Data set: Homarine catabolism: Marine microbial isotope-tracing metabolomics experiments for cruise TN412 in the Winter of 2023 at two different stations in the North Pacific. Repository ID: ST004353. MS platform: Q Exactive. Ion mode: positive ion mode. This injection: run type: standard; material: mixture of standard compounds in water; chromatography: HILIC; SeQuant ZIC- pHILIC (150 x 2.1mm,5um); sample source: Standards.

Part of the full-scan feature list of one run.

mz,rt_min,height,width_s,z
89.108,7.90,2.6e4,7,-
216.095,7.91,4.9e4,17,-
193.095,7.91,4.5e4,18,-
160.097,7.93,3.9e4,7,-
318.112,7.93,3.2e4,6,-
103.055,7.93,3.0e4,6,-
142.052,7.94,5.3e4,35,-
383.400,7.94,3.8e4,15,-
215.088,7.96,4.2e4,6,-
136.022,7.97,9.4e4,139,-
100.040,7.97,9.2e4,20,-
236.113,7.97,4.5e4,9,-
317.104,7.97,4.4e4,11,-
72.045,7.97,3.7e4,15,-
408.037,7.97,3.7e4,13,-
424.264,7.97,3.0e4,5,-
259.148,7.97,2.8e4,7,-
127.087,7.99,5.9e4,17,-
139.050,7.99,5.3e4,23,-
217.089,7.99,4.5e4,25,-
105.045,7.99,4.2e4,30,-
122.007,8.00,9.6e4,77,-
118.420,8.00,8.2e4,5,-
97.048,8.00,6.1e4,10,-
146.045,8.00,4.2e4,15,-
230.248,8.00,3.6e4,8,-
102.092,8.02,2.0e5,7,-
248.170,8.02,5.6e4,22,-
204.123,8.04,1.4e5,18,-
235.165,8.04,6.5e4,7,-
158.081,8.04,5.3e4,6,-
94.546,8.05,6.0e4,12,-
227.153,8.05,3.1e4,20,-
118.420,8.08,1.2e5,6,-
117.754,8.08,1.1e5,12,-
117.991,8.08,6.5e4,12,-
236.073,8.08,6.3e4,143,-
95.019,8.08,4.1e4,33,-
78.035,8.10,9.6e4,11,-
161.096,8.10,9.5e4,25,-
